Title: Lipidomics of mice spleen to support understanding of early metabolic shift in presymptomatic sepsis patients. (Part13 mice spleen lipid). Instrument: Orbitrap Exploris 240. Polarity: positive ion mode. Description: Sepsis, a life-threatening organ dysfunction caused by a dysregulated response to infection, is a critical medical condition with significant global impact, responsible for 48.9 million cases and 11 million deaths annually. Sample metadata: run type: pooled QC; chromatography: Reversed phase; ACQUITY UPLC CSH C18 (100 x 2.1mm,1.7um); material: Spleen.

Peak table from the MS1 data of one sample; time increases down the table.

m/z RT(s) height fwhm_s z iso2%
819.263 450 4.9e5 6 1 -
727.572 450 4.5e5 7 - -
863.564 450 4.1e5 6 - -
702.215 450 2.1e5 10 - -
816.263 450 1.5e6 7 1 -
894.277 450 1.2e6 7 - -
819.193 450 8.0e5 6 1 19
423.770 450 3.1e5 7 - -
438.379 450 2.8e5 8 - -
867.637 450 2.4e5 6 - -
223.064 450 2.1e5 10 - -
361.366 450 2.1e5 7 - -
788.480 450 1.7e5 3 - -
433.329 450 1.7e5 5 - -
766.562 451 1.7e6 8 1 -
895.278 451 1.2e6 7 1 38
817.192 451 1.0e6 8 - -
754.574 451 6.6e5 8 1 -
873.160 451 6.2e5 6 - -
874.160 451 6.1e5 5 1 50
839.198 451 3.4e5 5 - -
736.584 451 3.2e5 7 - -
880.590 452 1.1e6 8 1 -
834.528 452 9.1e5 9 - -
809.490 452 4.5e5 6 - -
687.219 452 4.1e5 6 - -
817.560 452 2.8e5 3 - -
864.229 452 2.3e5 6 - -
258.098 452 2.3e5 10 - -
518.493 452 1.2e6 6 1 -
558.486 452 1.0e6 6 1 -
818.193 452 9.2e5 8 - -
857.184 452 7.0e5 6 1 61
738.529 452 6.7e5 8 - -
774.545 452 5.6e5 7 - -
574.460 452 4.0e5 5 - -
898.556 452 2.9e5 4 - -
202.144 452 2.2e5 6 - -
536.504 453 1.6e6 7 1 -
818.607 453 1.1e6 9 1 -
739.533 453 5.5e5 6 - -
688.215 453 3.7e5 6 1 -
789.544 453 3.4e5 6 - -
424.272 453 2.2e5 5 - -
836.198 453 1.1e6 7 1 69
847.543 453 8.6e5 10 - -
836.541 453 6.6e5 5 - -
850.492 453 5.7e5 8 1 -
892.539 453 5.4e5 12 - -
835.526 453 5.3e5 12 - -
806.061 453 3.2e5 5 - -
720.552 454 1.7e6 10 - -
682.563 454 6.8e5 7 1 -
686.219 454 6.2e5 6 - -
865.530 454 6.1e5 7 - -
703.577 454 6.0e5 6 - -
1208.338 454 5.7e5 4 - -
802.549 454 4.5e5 3 2 -
795.067 454 4.4e5 4 - -
203.086 455 1.5e6 8 - -
849.545 455 6.2e5 9 - -
721.557 456 8.2e5 8 - -
811.540 456 7.3e5 8 2 -
1480.118 456 5.5e5 4 - -
1191.320 456 4.3e5 4 - -
222.113 456 4.1e5 9 - -
839.513 456 4.0e5 7 1 -
227.450 456 4.0e5 9 - -
781.055 457 1.5e6 8 1 -
777.540 457 1.3e6 7 1 -
1148.842 457 1.0e6 5 2 -
917.543 457 7.9e5 10 1 -
910.511 457 7.6e5 10 1 -
1184.335 457 6.5e5 7 - -
878.520 457 4.1e5 8 - -
1182.331 457 9.1e5 5 2 -
831.657 457 7.4e5 8 - -
842.522 458 1.8e6 8 1 16
398.762 458 1.4e6 8 2 -
769.556 458 1.3e6 7 2 -
669.154 458 1.3e6 7 - -
848.545 458 1.2e6 10 - -
670.156 458 9.2e5 9 - -
1156.322 458 7.3e5 6 2 -
817.623 458 7.0e5 10 - -
942.526 458 6.6e5 12 - -
1159.833 458 5.7e5 5 - -
526.432 458 3.6e5 23 - -
797.161 459 7.0e5 7 - -
671.153 459 6.8e5 7 1 -
816.621 459 6.1e5 10 - -
1190.821 459 5.1e5 7 - -
1149.839 459 4.4e5 6 - -
860.542 459 3.8e5 5 - -
686.219 459 3.3e5 4 - -
818.277 459 1.3e6 10 1 53
778.047 459 1.0e6 7 - -
914.529 459 7.5e5 8 1 -
799.162 459 5.1e5 6 1 -
793.584 459 3.5e5 4 - -
482.405 459 3.4e5 39 - -
780.228 460 1.3e6 7 1 23
975.500 460 2.8e5 4 - -
798.162 461 5.6e5 8 - -
943.528 461 3.1e5 3 - -
784.186 461 2.8e5 4 - -
781.188 461 6.2e5 6 - -
803.249 461 3.1e5 5 - -
768.553 461 2.4e5 6 - -
690.508 462 8.6e5 10 1 -
744.259 462 3.2e5 8 1 -
978.497 462 1.9e5 3 - -
463.741 462 1.9e5 2 - -
884.618 464 2.6e5 12 1 -
710.511 467 2.9e5 8 - -
725.528 467 2.4e5 5 - -
724.529 467 3.2e5 9 - -
717.590 468 1.1e6 9 1 18
704.560 468 2.5e5 9 - -
742.282 468 2.3e5 8 - -
728.266 469 1.0e6 6 1 52
908.295 469 2.5e5 11 - -
536.504 469 1.8e5 7 - -
909.295 470 2.5e5 9 - -
730.574 470 1.7e5 9 - -
810.525 470 4.0e5 9 1 -
868.539 470 3.8e5 12 - -
912.198 470 2.9e5 9 1 82
843.636 470 2.5e5 10 - -
826.490 470 2.3e5 10 - -
594.488 470 2.2e5 6 1 -
807.068 470 2.0e5 6 - -
593.158 470 1.8e5 7 - -
387.215 470 1.7e5 9 - -
816.551 471 9.1e5 7 1 23
852.230 471 7.2e5 9 - -
853.229 471 6.7e5 7 1 41
816.593 471 3.1e5 11 1 -
690.543 471 1.9e5 9 1 -
940.226 471 1.9e5 7 1 -
822.541 472 1.5e6 7 1 23
856.583 472 1.1e6 7 1 -
820.585 472 1.1e6 7 1 19
880.261 472 4.3e5 7 1 68
778.473 472 4.0e5 9 1 -
872.555 472 3.5e5 7 1 85
940.544 472 2.8e5 8 1 -
775.550 472 2.4e5 10 1 -
782.030 472 1.8e5 9 - -
566.457 472 8.0e5 7 1 -
864.526 472 2.6e5 10 - -
869.541 472 1.9e5 11 - -
891.545 472 1.8e5 8 - -
331.248 472 1.8e5 9 - -
762.504 473 1.4e6 9 1 -
837.610 473 6.9e5 9 1 -
1480.038 473 3.6e5 5 1 46
813.610 473 3.5e5 9 1 -
842.632 473 3.5e5 11 - -
774.545 473 2.9e5 10 - -
824.474 473 2.6e5 7 1 -
968.542 473 2.6e5 11 1 -
411.770 473 2.3e5 9 - -
534.390 473 2.0e5 9 - -
723.564 474 2.5e5 8 - -
846.457 474 2.4e5 10 1 -
858.593 474 1.9e5 9 - -
844.640 474 1.8e5 5 - -
762.600 474 1.8e5 7 - -
640.587 475 2.4e5 13 1 -
236.168 476 2.0e5 19 - -
748.529 478 3.8e5 8 - -
860.616 478 7.6e5 12 - -
476.307 479 1.7e5 9 - -
540.447 480 2.1e5 4 - -
514.395 480 1.8e5 8 - -
760.201 480 3.3e5 12 - -
424.363 480 2.5e5 11 - -
762.200 480 1.9e5 5 - -
816.214 481 7.8e5 8 1 50
445.120 481 2.8e5 13 - -
996.308 481 2.5e5 3 - -
749.531 481 2.3e5 3 - -
1165.137 481 2.1e5 7 1 -
925.173 482 1.3e6 9 - -
926.171 482 1.2e6 9 1 -
355.070 482 1.2e6 9 - -
951.280 482 1.1e6 9 - -
958.298 482 6.8e5 6 - -
861.619 482 5.8e5 9 - -
285.010 482 4.1e5 9 - -
429.089 482 4.1e5 7 - -
231.071 482 3.7e5 7 - -
941.283 482 3.1e5 8 - -
231.321 482 3.0e5 9 - -
950.283 482 2.2e5 5 - -
484.384 482 2.1e5 79 - -
938.286 482 6.5e5 8 1 84
925.427 482 5.2e5 6 - -
274.274 482 3.2e5 7 - -
1024.341 482 3.0e5 8 1 -
357.067 482 2.6e5 6 - -
227.448 482 2.5e5 14 - -
223.064 482 2.4e5 14 - -
354.285 482 1.8e5 13 - -
925.392 483 1.4e6 9 - -
926.391 483 1.4e6 9 1 -
299.062 483 9.4e5 8 1 -
815.214 483 8.9e5 9 - -
268.978 483 7.0e5 8 - -
878.283 483 5.7e5 7 1 70
926.425 483 5.3e5 5 - -
468.389 483 2.9e5 86 - -
214.918 483 2.7e5 14 - -
628.194 483 2.4e5 5 - -
766.492 483 2.4e5 6 - -
297.083 483 1.9e5 18 - -
925.149 484 1.7e6 8 1 52
889.232 484 1.4e6 8 1 67
965.297 484 1.4e6 11 - -
203.086 484 7.9e5 11 - -
925.115 484 5.5e5 6 1 -
833.224 484 5.2e5 8 1 50
225.043 484 3.8e5 7 - -
396.420 484 2.9e5 5 - -
231.564 484 1.8e5 7 - -
743.175 484 1.6e6 7 1 55
985.331 484 9.4e5 9 1 -
359.028 484 9.0e5 10 1 -
653.125 484 6.8e5 7 1 35
308.026 484 4.2e5 6 - -
356.070 484 3.5e5 8 - -
906.314 484 2.8e5 6 - -
231.570 484 2.6e5 9 - -
227.452 484 2.4e5 12 - -
804.489 485 4.3e5 13 - -
614.484 485 2.5e5 10 - -
239.149 485 2.4e5 12 - -
889.579 485 2.3e5 9 - -
892.293 485 2.3e5 10 - -
789.521 486 4.2e5 9 - -
872.472 486 3.1e5 9 - -
228.105 486 2.7e5 9 - -
570.457 486 2.5e5 22 - -
521.328 486 1.8e5 7 - -
796.585 486 1.4e6 9 1 -
925.367 486 1.2e6 8 - -
906.607 486 7.3e5 7 1 -
438.379 486 3.0e5 71 - -
744.260 486 2.5e5 3 - -
848.515 486 2.2e5 13 - -
640.588 486 2.0e5 4 - -
839.627 487 3.1e5 7 - -
810.501 487 2.8e5 9 - -
283.175 487 2.5e5 86 - -
788.517 488 8.8e5 8 - -
452.394 488 1.9e5 47 - -
805.493 488 2.1e5 5 - -
238.099 488 1.7e5 81 - -
843.585 489 1.8e5 9 - -
636.556 489 1.7e5 7 - -
895.279 489 1.8e6 8 1 44
857.185 489 1.3e6 8 - -
873.160 489 1.2e6 8 1 85
837.565 489 3.0e5 8 - -
931.220 489 2.3e5 8 - -
867.247 489 1.8e5 6 - -
858.185 490 1.2e6 7 1 42
879.243 490 2.4e5 7 - -
747.153 490 2.4e5 6 1 -
580.493 490 2.3e5 9 - -
817.192 491 1.1e6 8 1 58
746.154 491 2.6e5 3 - -
716.438 491 2.0e5 11 - -
350.254 491 1.9e5 56 - -
774.590 491 1.8e5 10 - -
866.245 491 1.8e5 7 - -
791.571 491 5.7e5 9 - -
745.153 491 2.6e5 7 - -
751.601 491 1.7e5 7 - -
840.587 492 5.6e5 10 1 23
738.504 492 4.3e5 7 - -
792.554 493 1.1e6 9 1 -
822.540 493 4.3e5 10 - -
830.567 493 2.5e5 11 - -
1167.135 493 2.0e5 8 1 -
692.520 493 1.7e5 5 - -
832.582 494 6.6e5 9 1 -
739.508 494 2.2e5 8 - -
856.562 494 2.1e5 5 - -
1464.044 494 1.8e5 6 1 -
788.557 495 1.1e6 8 1 -
647.458 495 3.5e5 7 1 -
804.532 495 2.4e5 5 1 -
821.617 495 7.1e5 12 1 15
1166.135 495 2.9e5 7 - -
818.278 495 2.7e5 15 - -
1164.137 495 2.2e5 8 1 -
855.465 495 2.1e5 9 - -
794.559 495 1.9e5 11 - -
823.544 495 1.8e5 10 - -
1221.200 496 1.8e5 9 1 90
770.510 497 1.9e6 9 1 -
776.232 497 1.5e6 9 1 54
741.195 497 5.4e5 9 1 52
806.263 497 4.0e5 7 1 -
1496.048 497 2.7e5 7 1 35
786.477 498 5.9e5 9 1 30
371.240 498 5.1e5 15 - -
792.493 498 4.2e5 9 1 -
1104.171 498 1.9e5 9 1 106
804.264 499 4.9e5 8 1 -
854.462 499 4.0e5 8 - -
832.477 499 2.2e5 8 - -
819.280 499 1.7e5 11 - -
916.432 499 1.7e5 7 1 -
910.218 499 4.8e5 8 - -
911.219 499 4.5e5 7 1 55
506.493 499 2.8e5 9 1 -
910.632 499 2.2e5 10 1 -
524.504 500 3.9e5 7 1 -
546.486 500 2.8e5 7 1 -
597.593 500 2.2e5 7 1 -
966.285 501 1.8e5 7 1 -
700.235 501 1.3e6 8 1 43
860.617 502 6.9e5 12 1 -
778.538 507 5.0e5 9 1 -
792.553 507 1.0e6 9 1 17
764.521 507 2.9e5 11 1 -
836.543 507 2.1e5 11 1 -
838.560 508 7.7e5 9 1 20
638.270 508 5.2e5 7 1 39
796.528 511 3.8e5 13 1 15
844.622 512 2.7e5 11 1 -
596.169 515 4.6e5 9 1 42
822.600 515 5.9e5 13 1 18
734.527 515 1.8e5 8 - -
724.528 517 4.5e5 9 1 -
779.615 517 4.1e5 7 1 13
742.575 518 8.5e5 10 1 -
288.922 518 2.2e5 34 - -
790.572 519 7.9e5 11 - -
282.905 519 2.4e5 48 - -
791.576 521 4.0e5 11 - -
1010.216 521 3.9e5 9 1 75
996.201 521 1.9e5 8 1 81
954.154 521 7.7e5 9 1 89
852.543 521 1.7e5 9 1 -
982.185 522 3.1e5 9 1 79
703.236 522 2.0e5 14 - -
750.543 523 1.8e6 11 1 15
700.235 523 1.0e6 15 1 -
852.230 523 2.0e5 11 - -
910.219 523 2.1e5 12 1 -
711.566 527 4.6e5 9 1 16
350.892 528 1.8e5 39 - -
736.577 529 4.6e5 11 - -
766.538 530 1.2e6 11 - -
932.622 530 5.1e5 9 1 15
878.559 531 2.9e5 9 1 24
742.538 532 1.5e6 11 1 -
767.541 532 5.7e5 12 - -
674.511 533 2.2e5 10 1 -
800.559 534 6.1e5 9 1 -
371.240 536 5.2e5 13 - -
637.480 536 3.2e5 6 - -
778.570 536 1.8e5 10 - -
653.454 536 1.8e5 7 1 -
842.604 537 3.1e5 7 - -
344.228 537 2.1e5 20 - -
706.538 537 1.9e5 10 - -
1104.171 537 9.0e5 13 - -
830.462 537 5.5e5 9 - -
632.525 537 2.1e5 6 1 -
704.519 537 1.9e5 18 - -
777.439 537 1.8e5 7 - -
1448.048 538 1.6e6 7 1 45
1105.171 538 1.0e6 11 1 65
798.600 538 9.6e5 16 - -
848.557 538 5.6e5 7 1 19
768.494 538 5.4e5 11 1 -
808.481 538 4.8e5 7 - -
1162.230 538 4.4e5 9 1 -
1160.232 538 3.5e5 11 1 -
892.432 538 2.5e5 9 - -
1133.202 538 2.4e5 6 1 -
743.501 538 2.0e5 5 - -
1132.201 538 2.0e5 9 - -
583.508 538 1.8e5 9 1 -
762.477 539 1.1e6 10 1 15
744.003 539 3.2e5 6 2 -
1470.026 539 2.8e5 5 1 42
905.483 539 1.8e5 4 - -
831.465 539 2.7e5 8 - -
766.573 540 1.3e6 11 1 -
724.460 540 3.6e5 7 - -
753.586 541 1.2e6 9 - -
755.594 541 2.4e5 6 - -
706.574 541 1.8e5 7 - -
982.314 541 3.2e5 7 - -
